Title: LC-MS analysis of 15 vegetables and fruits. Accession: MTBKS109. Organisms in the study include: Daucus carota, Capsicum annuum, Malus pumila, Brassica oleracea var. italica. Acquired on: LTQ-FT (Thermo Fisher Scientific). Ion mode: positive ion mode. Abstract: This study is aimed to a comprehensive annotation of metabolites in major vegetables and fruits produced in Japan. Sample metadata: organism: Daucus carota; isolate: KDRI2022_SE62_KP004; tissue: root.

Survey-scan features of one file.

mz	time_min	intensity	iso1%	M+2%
567.212	43.51	8.9e3	-	-
481.074	43.55	2.1e4	-	-
488.178	43.55	1.3e4	-	-
610.561	43.55	1.2e4	-	-
415.195	43.55	1.2e4	-	-
846.064	43.55	9.5e3	-	-
751.769	43.55	9.3e3	-	-
478.150	43.55	7.7e3	-	-
903.255	43.61	3.4e4	49	-
465.101	43.61	2.1e4	-	-
902.251	43.61	2.1e4	-	-
442.206	43.61	1.7e4	-	-
195.065	43.61	1.6e4	-	-
419.190	43.61	1.3e4	-	-
464.248	43.61	1.2e4	-	-
386.161	43.61	1.1e4	-	-
475.211	43.61	1.0e4	-	-
236.091	43.61	6.2e3	-	-
462.235	43.61	5.2e3	-	-
401.180	43.66	5.6e4	-	-
923.290	43.66	2.1e4	-	-
383.170	43.66	2.1e4	-	-
604.289	43.66	2.1e4	-	-
907.294	43.66	1.6e4	-	-
584.262	43.66	1.6e4	-	-
395.191	43.66	1.4e4	-	-
387.128	43.66	1.3e4	-	-
387.165	43.66	1.0e4	-	-
290.088	43.66	8.2e3	-	-
204.086	43.71	8.4e3	-	-
533.200	43.71	7.7e3	-	-
219.076	43.71	4.2e3	-	-
481.169	43.76	5.2e4	23	-
319.117	43.76	4.7e4	-	-
498.196	43.76	4.5e4	20	-
637.212	43.76	4.2e4	-	-
652.413	43.76	2.4e4	-	-
672.249	43.76	2.3e4	-	-
537.197	43.76	1.2e4	-	-
457.242	43.76	6.8e3	-	-
